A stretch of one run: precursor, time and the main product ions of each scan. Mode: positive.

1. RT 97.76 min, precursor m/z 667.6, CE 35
267.1:97 293.2:85 297.3:163 324.1:68 325.0:188 331.2:59 334.9:75 340.8:307 371.2:104 385.2:65 389.2:183 393.3:93 417.2:210 428.9:626 445.0:79 457.1:82 477.3:238 481.0:142 493.6:199 508.2:220 523.4:169 535.0:78 539.5:134 579.3:366 589.7:78 593.2:104 604.5:94 608.3:111 618.5:327 621.0:143 631.5:110 635.6:122 636.3:113 639.5:235 649.4:999 650.5:77

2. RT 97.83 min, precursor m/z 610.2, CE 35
217.1:13 221.0:47 222.0:49 251.9:15 265.1:22 267.1:218 268.1:154 281.0:90 282.1:67 308.7:11 329.0:18 355.0:723 356.0:999 371.1:30 372.1:54 414.9:24 416.0:16 490.1:14 537.3:11 550.4:17 551.3:13 574.7:12 575.9:13 577.8:63 592.4:26 593.5:85

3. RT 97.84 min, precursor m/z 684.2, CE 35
207.0:16 221.1:16 223.0:11 249.0:11 267.0:28 281.0:36 298.5:11 325.0:89 341.1:531 349.3:11 355.0:211 358.5:61 402.1:10 429.1:999 445.0:19 580.6:11 625.2:27 639.4:11 647.5:14 651.4:20 666.9:17

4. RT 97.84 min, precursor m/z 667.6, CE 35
236.7:86 297.2:88 335.5:71 341.1:55 355.1:127 357.0:75 375.1:84 389.2:120 396.2:80 403.4:73 410.4:49 423.2:62 429.1:153 439.3:120 469.3:78 475.4:61 479.2:56 481.3:57 483.1:62 487.4:43 506.6:131 534.9:77 537.2:69 551.5:87 591.4:109 603.9:43 606.0:70 607.3:169 608.5:103 611.2:169 613.7:124 621.5:57 625.4:47 631.4:54 636.3:132 649.5:999

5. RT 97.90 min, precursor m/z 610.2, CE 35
221.1:80 222.1:31 248.9:11 251.0:18 252.0:13 265.1:20 266.1:27 267.0:170 268.0:122 269.2:14 281.1:113 282.1:45 285.1:11 285.9:30 355.0:619 356.1:999 370.9:17 371.9:43 414.9:12 416.1:21 490.0:25 501.4:20 519.4:33 537.5:28 549.5:10 550.4:31 575.3:33 577.6:31 578.2:21 579.4:10 592.6:24 593.6:87

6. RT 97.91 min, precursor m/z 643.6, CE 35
223.1:33 226.1:52 267.3:25 284.1:34 285.4:35 309.6:27 334.4:26 335.4:999 336.4:583 362.1:37 363.4:50 370.6:25 372.1:33 374.4:26 381.4:56 443.3:25 473.5:40 507.5:26 515.3:36 519.9:43 533.1:51 543.3:44 544.5:28 565.3:57 567.1:40 576.3:41 583.3:26 589.6:23 594.0:25 597.4:52 601.6:23 604.2:65 607.2:42 609.1:26 625.5:372 643.7:52

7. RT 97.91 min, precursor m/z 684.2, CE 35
207.0:11 221.0:12 222.9:12 251.0:27 267.0:39 281.1:37 285.1:14 295.0:11 324.9:38 341.1:505 355.1:128 358.6:27 401.0:16 428.9:999 429.6:14 444.9:26 625.4:18 665.4:42

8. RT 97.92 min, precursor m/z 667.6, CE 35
239.0:112 249.2:154 265.0:59 278.2:142 298.5:55 307.2:104 337.1:72 341.1:162 349.4:189 365.1:94 373.1:67 397.2:99 403.4:92 417.5:76 423.3:121 425.3:54 429.1:476 439.4:89 461.2:92 477.4:69 491.3:85 494.2:117 521.5:79 563.5:67 564.4:57 567.2:131 596.3:65 599.4:77 600.3:178 606.2:65 607.9:201 621.4:254 622.2:104 622.9:62 649.5:999 650.2:367

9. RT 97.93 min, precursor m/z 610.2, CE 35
221.0:60 222.1:16 223.1:23 241.1:15 267.0:224 268.0:75 269.1:140 281.0:79 282.0:23 283.1:106 305.3:75 308.4:30 327.1:25 355.0:460 356.1:445 357.1:999 371.0:30 372.9:43 417.1:26 491.1:18 501.4:27 509.4:15 519.4:104 520.5:46 523.5:29 537.5:38 538.5:20 555.4:16 557.5:24 558.7:15 570.0:18 575.6:25 578.8:67 593.4:205 594.4:86 595.1:47

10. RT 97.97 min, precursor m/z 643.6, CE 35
206.2:20 235.1:23 293.8:21 308.3:87 333.2:43 334.4:24 335.4:999 336.0:32 336.6:196 337.7:34 353.7:38 355.1:17 362.0:20 369.4:19 370.7:69 372.0:45 390.3:22 425.9:17 429.3:27 436.0:18 446.2:23 449.4:24 462.7:20 555.5:27 568.0:35 569.2:18 571.6:29 576.1:22 590.5:56 597.6:25 599.3:25 607.6:40 615.7:27 625.4:290 626.0:28 643.5:37

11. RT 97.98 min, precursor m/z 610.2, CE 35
221.1:77 222.1:30 223.1:52 251.2:25 267.1:163 268.0:112 269.1:152 281.1:79 282.2:42 283.1:91 285.0:18 286.7:18 305.3:27 355.1:550 356.1:372 357.1:999 370.8:24 373.0:33 415.9:21 417.2:52 435.0:17 487.6:16 490.9:33 501.4:17 502.6:22 519.5:72 520.5:28 537.4:67 549.1:24 551.4:24 565.7:18 575.5:21 576.5:26 578.6:21 593.5:354 594.5:71

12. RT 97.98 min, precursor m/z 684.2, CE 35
217.1:12 221.1:35 251.0:42 267.1:27 281.0:37 324.9:83 341.1:602 355.0:162 357.9:10 358.7:44 371.2:15 387.3:11 429.1:999 444.9:20 493.2:11 625.4:27 641.4:11 665.5:25 666.3:28 667.2:15

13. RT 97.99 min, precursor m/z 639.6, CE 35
203.0:48 204.9:118 229.4:55 249.5:40 290.2:43 297.1:54 332.3:39 334.8:72 336.9:37 341.3:84 345.1:71 369.3:44 371.1:254 371.9:53 373.2:39 387.1:383 389.2:999 406.7:390 407.3:68 420.2:43 425.3:36 469.4:35 499.3:35 511.3:69 562.7:45 563.8:33 579.6:58 585.4:60 588.1:61 593.3:104 597.9:49 604.3:96 608.2:40 611.5:301 621.4:969 622.3:93

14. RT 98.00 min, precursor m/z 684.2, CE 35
207.1:26 221.0:41 222.2:30 251.0:53 255.1:13 267.0:49 268.1:29 281.0:30 282.1:32 325.1:78 325.9:20 339.0:18 341.0:488 342.0:515 354.9:205 356.1:135 358.8:74 359.8:33 368.1:26 429.0:808 430.1:999 446.1:23 490.0:13 564.1:25 603.3:13 607.4:20 610.2:13 617.3:14 619.5:14 625.8:52 635.2:27 639.4:37 643.1:12 648.1:13 666.3:19 667.3:83

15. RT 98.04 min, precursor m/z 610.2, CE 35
221.0:53 222.0:19 223.0:34 251.0:20 267.1:209 268.0:110 269.0:154 281.1:99 282.1:47 283.1:83 284.9:18 286.0:16 305.2:69 341.2:18 355.0:661 356.0:430 357.1:999 370.7:22 373.0:29 381.4:18 416.2:19 491.1:26 494.6:18 501.4:43 519.4:75 520.4:35 537.4:47 538.4:31 549.5:20 557.5:19 571.1:16 575.5:48 578.8:41 593.4:287 594.5:94 595.2:24

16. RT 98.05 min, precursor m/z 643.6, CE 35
191.3:21 238.0:23 263.1:14 265.8:21 269.4:18 308.4:52 309.6:121 310.3:19 335.3:999 336.3:334 337.3:20 360.4:15 361.4:20 370.8:39 372.0:18 376.5:29 399.0:16 445.9:48 469.6:25 485.7:16 492.2:27 495.3:24 497.8:14 508.1:22 513.5:25 525.3:18 556.3:16 557.3:27 568.3:16 569.1:15 585.5:37 589.4:15 598.0:16 608.1:52 614.9:19 625.4:325

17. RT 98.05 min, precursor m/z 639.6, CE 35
187.2:67 204.9:78 279.4:43 289.2:44 301.2:51 303.2:54 312.4:61 332.9:79 335.3:87 336.7:50 359.3:64 369.2:167 371.2:290 373.1:79 387.2:353 388.7:199 389.4:999 390.5:52 406.9:566 493.7:53 523.3:50 527.7:87 542.8:54 548.5:78 563.0:71 572.0:55 579.2:88 590.4:105 592.9:61 596.2:89 598.4:44 608.1:75 610.9:51 611.7:132 621.5:811 622.3:52

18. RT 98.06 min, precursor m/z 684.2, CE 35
221.1:32 250.9:45 267.0:31 268.0:72 269.1:18 281.2:32 282.1:23 325.0:73 326.0:66 333.2:12 340.9:511 342.1:309 355.1:272 356.0:119 358.4:57 359.6:19 360.2:15 391.9:21 429.0:856 430.0:999 431.6:20 433.7:12 445.0:23 577.6:13 592.9:18 617.4:13 621.5:12 625.5:59 626.5:28 627.8:12 631.3:24 642.7:44 643.8:20 649.1:29 666.7:83 667.7:58

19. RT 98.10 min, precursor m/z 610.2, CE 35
221.1:62 250.9:19 267.0:232 281.1:90 284.9:15 355.0:999 370.9:44 415.1:12 489.0:15 576.9:35 591.3:20 592.3:17

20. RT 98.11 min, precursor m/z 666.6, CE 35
218.3:329 251.3:535 269.2:670 285.1:238 303.2:540 308.0:720 323.3:339 373.0:219 387.1:401 410.3:735 415.1:301 417.1:320 422.4:401 427.1:331 436.4:296 457.3:751 477.6:320 522.2:309 535.7:292 548.5:399 551.1:599 559.1:356 581.5:372 586.3:487 595.9:768 599.7:317 609.8:678 616.7:745 617.6:285 624.9:999 630.0:290 631.1:340 643.2:297 648.0:789 649.2:397 650.4:940

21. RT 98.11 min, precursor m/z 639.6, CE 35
189.0:59 193.0:29 205.0:63 214.9:84 219.0:54 281.3:26 299.1:27 313.2:28 331.3:41 333.4:36 341.4:48 367.5:36 369.3:111 371.1:195 375.2:37 385.4:45 387.2:186 389.2:816 395.4:27 404.5:27 406.5:239 407.2:212 430.0:48 479.2:32 498.5:28 509.5:40 527.5:30 531.5:30 533.9:50 572.4:26 583.0:62 593.1:80 604.3:35 611.5:264 621.3:999 622.2:97

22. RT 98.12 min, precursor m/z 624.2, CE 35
191.4:109 205.0:75 267.0:200 272.0:79 297.3:75 309.4:149 311.1:79 324.4:145 355.0:568 369.1:281 389.0:83 393.4:150 407.4:72 441.3:72 466.3:93 476.1:177 489.0:136 493.0:137 496.7:105 503.4:96 548.3:85 549.6:235 557.1:123 561.2:86 563.4:243 564.4:477 575.1:228 579.8:176 581.1:140 587.7:131 588.3:118 592.0:182 593.5:98 605.6:999 606.5:401 607.2:177

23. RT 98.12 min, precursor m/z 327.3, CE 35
94.9:13 109.0:10 110.9:13 123.2:10 128.9:31 129.9:23 132.0:11 141.1:10 143.0:20 143.9:22 154.9:18 165.7:12 184.1:12 213.1:37 214.1:61 227.0:13 228.1:47 240.0:12 250.0:86 268.2:17 282.2:89 292.3:32 297.3:14 299.3:11 300.4:16 310.2:999

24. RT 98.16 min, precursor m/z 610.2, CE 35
221.0:63 249.0:11 251.0:20 267.1:208 281.0:101 284.9:15 298.7:12 355.1:999 371.0:54 415.0:22 489.1:16 577.1:19 591.5:13 592.6:22

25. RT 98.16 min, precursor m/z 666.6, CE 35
199.3:95 252.9:164 327.2:144 338.6:227 388.3:96 395.1:142 404.3:180 408.0:107 413.4:233 419.6:149 436.6:204 449.2:245 450.4:232 459.2:149 494.3:108 499.3:146 522.4:345 534.8:126 549.6:137 553.3:212 554.3:309 557.1:174 562.4:126 581.9:170 595.2:112 597.0:116 599.4:711 608.6:131 610.2:173 617.2:158 625.5:150 629.9:289 634.6:166 639.6:116 648.5:999 650.9:163

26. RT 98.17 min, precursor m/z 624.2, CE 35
265.1:121 266.9:315 281.1:179 309.3:132 313.2:118 328.4:174 352.3:225 355.1:977 384.4:108 393.5:168 402.4:125 415.2:152 434.2:153 435.3:111 447.3:175 468.3:122 499.3:213 509.5:171 513.5:163 517.4:166 520.4:145 526.1:118 550.1:189 553.4:272 561.3:263 563.3:149 564.1:275 565.1:174 567.3:384 577.5:288 582.4:106 589.2:195 593.5:447 605.4:999 606.2:605 607.3:429

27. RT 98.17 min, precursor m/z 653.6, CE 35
214.9:28 219.0:50 229.0:40 235.4:19 265.1:26 297.5:20 323.4:33 326.2:29 333.2:65 355.2:53 357.1:31 369.3:47 371.0:29 383.3:218 385.1:22 389.3:74 400.9:43 403.2:123 405.3:27 407.2:29 423.7:23 431.1:25 437.6:28 439.4:24 466.5:19 540.9:22 577.4:19 579.2:29 586.3:22 593.2:293 594.2:105 595.2:24 599.6:48 611.6:37 635.5:999 636.7:31

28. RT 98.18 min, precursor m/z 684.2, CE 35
208.0:22 209.0:26 221.0:22 251.1:24 267.0:25 267.9:25 269.2:38 281.1:50 282.0:32 283.0:23 295.0:29 324.8:109 325.9:40 327.0:40 341.1:343 342.3:258 343.0:400 355.2:139 356.0:98 357.2:201 359.3:68 360.7:56 429.0:616 430.0:518 431.0:999 445.0:27 446.9:30 464.4:29 589.3:22 626.3:27 627.8:41 637.4:27 649.0:30 650.5:41 667.5:73 668.7:74

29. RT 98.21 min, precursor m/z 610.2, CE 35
221.0:57 251.0:18 267.0:180 281.1:81 285.0:19 355.0:999 371.0:48 415.1:27 489.0:15 576.9:25 592.4:21

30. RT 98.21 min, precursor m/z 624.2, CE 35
203.2:300 271.3:234 276.9:232 283.4:185 312.5:250 326.2:171 337.4:264 348.4:275 355.1:999 371.2:392 401.7:210 406.7:226 411.3:423 423.3:401 434.5:214 495.2:223 504.7:335 506.3:189 509.4:239 526.4:470 529.5:250 545.7:257 557.8:255 564.2:200 567.2:251 568.2:606 575.3:435 577.5:241 578.4:415 579.0:286 587.6:183 592.3:462 605.5:842 606.1:772 606.9:564 624.2:256

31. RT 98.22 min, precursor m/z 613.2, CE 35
221.1:92 222.0:35 223.0:69 252.1:44 265.0:40 267.1:117 268.0:159 269.0:159 270.1:103 281.0:124 282.1:109 283.1:55 284.2:80 286.0:59 286.8:45 305.3:250 306.3:70 308.2:45 355.0:371 356.0:999 357.0:884 358.0:979 372.3:44 373.1:112 374.2:45 404.3:35 520.6:102 524.6:33 563.4:73 564.5:49 576.5:65 577.3:36 578.5:33 579.9:51 594.4:276 595.3:61

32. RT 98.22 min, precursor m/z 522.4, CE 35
184.0:342 256.4:17 258.1:29 268.4:13 270.3:48 271.2:22 296.2:26 297.4:20 298.4:49 299.4:23 326.5:11 455.0:21 459.4:10 465.7:14 491.3:14 495.3:13 504.4:999 505.3:32

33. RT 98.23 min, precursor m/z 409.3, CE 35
133.0:72 147.0:96 150.8:57 168.0:58 173.1:61 181.1:105 189.2:105 190.9:101 199.1:89 201.0:134 203.0:72 207.0:102 209.1:183 211.0:81 213.1:58 221.1:739 229.2:139 231.2:152 232.9:53 235.2:78 237.2:63 286.6:56 287.3:105 299.3:67 300.2:419 311.3:140 315.3:67 329.1:102 332.4:96 335.2:96 347.2:54 349.3:59 353.2:70 373.3:122 378.2:65 391.3:999

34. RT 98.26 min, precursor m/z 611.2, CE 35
221.1:69 222.1:37 249.1:12 251.0:11 251.9:10 267.0:199 267.9:157 281.0:90 282.1:68 285.1:17 285.9:13 304.7:11 355.0:845 356.1:999 370.9:52 371.8:51 415.1:10 416.0:17 490.1:12 537.3:19 577.1:12 577.9:50 579.3:25 592.5:13 593.5:80

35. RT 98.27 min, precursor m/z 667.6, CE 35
267.1:135 273.0:110 286.2:255 303.3:279 311.1:192 327.3:184 335.0:293 341.4:151 355.0:131 361.3:115 371.2:281 377.4:140 387.3:150 415.4:135 429.0:629 441.3:196 445.1:147 453.1:150 466.5:202 521.3:111 524.7:116 540.7:197 553.5:193 562.4:208 574.7:169 578.8:125 582.9:129 600.3:219 607.1:387 609.4:236 618.3:229 621.4:217 623.6:131 625.2:113 626.6:110 649.4:999

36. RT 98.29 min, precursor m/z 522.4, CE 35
184.1:318 270.4:58 271.3:41 296.2:20 297.5:40 298.5:44 312.2:11 327.0:11 336.3:11 343.1:10 448.2:15 486.5:15 491.1:30 504.4:999 505.1:15 506.8:13

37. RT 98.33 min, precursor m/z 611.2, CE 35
221.0:56 222.1:40 248.9:15 251.1:11 252.0:11 265.5:12 267.0:176 268.0:115 269.1:14 281.0:111 282.0:85 284.9:28 355.0:781 356.0:999 370.9:28 372.0:40 401.0:10 415.1:12 416.1:24 490.1:11 551.5:11 561.2:11 577.8:37 592.6:41 593.5:54

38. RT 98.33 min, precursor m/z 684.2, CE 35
206.8:13 221.1:40 251.0:29 264.8:11 267.1:41 281.1:34 295.1:22 325.0:70 339.0:10 341.1:646 355.1:190 358.6:63 371.1:11 401.1:12 429.0:999 429.6:14 445.1:38 569.5:10 625.5:21 642.7:21 649.9:11 665.5:29 666.6:25

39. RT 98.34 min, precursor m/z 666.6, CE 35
201.1:112 218.9:241 266.8:114 277.1:154 279.4:125 301.2:229 303.4:185 311.5:128 325.6:148 347.1:106 355.0:110 357.1:238 389.3:406 395.0:133 406.8:325 417.2:317 429.3:492 434.8:159 439.3:146 467.2:148 471.2:150 475.5:155 494.4:137 495.5:300 519.2:207 547.8:172 592.2:205 595.9:172 606.1:142 621.1:304 625.7:259 631.4:114 632.1:128 639.8:115 649.0:387 649.6:999

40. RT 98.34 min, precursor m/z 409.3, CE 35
145.0:67 147.0:66 150.9:87 157.0:79 161.0:83 163.1:76 165.0:100 173.1:96 175.0:77 181.1:65 183.1:85 199.1:84 201.1:211 203.2:91 207.1:75 209.1:114 211.1:98 215.2:65 221.0:852 229.2:176 231.0:103 235.0:75 237.2:68 243.0:68 287.2:243 291.0:61 299.2:137 300.2:444 301.3:62 307.2:73 317.2:105 329.3:134 335.2:68 353.2:106 373.3:147 391.2:999

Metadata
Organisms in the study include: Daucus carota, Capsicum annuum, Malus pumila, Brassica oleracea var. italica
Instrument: LTQ-FT (Thermo Fisher Scientific)
This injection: isolate: KDRI2022_SE62_KP014; tissue: fruit; organism: Cucurbita maxima
Study: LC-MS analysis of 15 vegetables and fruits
